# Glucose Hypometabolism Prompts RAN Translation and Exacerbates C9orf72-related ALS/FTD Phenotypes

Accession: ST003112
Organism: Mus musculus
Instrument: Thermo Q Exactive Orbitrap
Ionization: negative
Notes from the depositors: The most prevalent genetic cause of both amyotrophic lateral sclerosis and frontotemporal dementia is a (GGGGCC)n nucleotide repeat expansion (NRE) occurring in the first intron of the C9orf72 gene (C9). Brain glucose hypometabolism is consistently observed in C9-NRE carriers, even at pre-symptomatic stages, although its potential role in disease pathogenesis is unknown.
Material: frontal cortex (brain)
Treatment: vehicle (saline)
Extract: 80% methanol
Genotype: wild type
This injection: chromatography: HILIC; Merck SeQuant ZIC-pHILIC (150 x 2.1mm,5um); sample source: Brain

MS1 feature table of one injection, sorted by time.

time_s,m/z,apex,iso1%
1039,263.035,1.3e5,-
1039,292.891,2.9e4,-
1040,122.025,1.8e5,-
1043,202.943,4.3e4,-
1043,141.022,3.3e4,-
1044,116.928,2.0e5,-
1044,208.934,1.9e5,-
1044,250.947,4.6e4,-
1044,89.027,3.3e4,-
1044,434.928,3.2e4,-
1046,232.924,1.9e5,-
1046,310.902,5.2e4,-
1046,234.976,3.1e4,-
1046,234.921,2.5e4,-
1046,119.069,2.1e4,-
1046,89.047,2.0e4,-
1047,235.953,2.7e5,-
1047,313.931,1.1e5,-
1047,391.021,2.9e4,-
1047,162.983,2.6e4,-
1047,291.027,2.6e4,-
1048,137.003,3.5e5,-
1048,214.981,1.2e5,-
1048,142.996,6.7e4,-
1048,292.958,6.6e4,-
1048,171.066,5.9e4,-
1048,119.039,3.5e4,-
1048,128.040,2.7e4,-
1048,237.950,2.2e4,-
1048,125.900,2.1e4,-
1048,261.017,2.0e4,-
1050,174.954,9.2e4,-
1050,236.953,2.8e4,-
1050,128.030,2.2e4,-
1051,256.991,2.0e5,-
1051,286.912,4.7e4,-
1051,233.978,3.9e4,-
1051,139.007,3.0e4,-
1051,534.887,2.5e4,-
1051,470.894,2.0e4,-
1052,223.020,1.7e5,-
1052,170.997,7.7e4,-
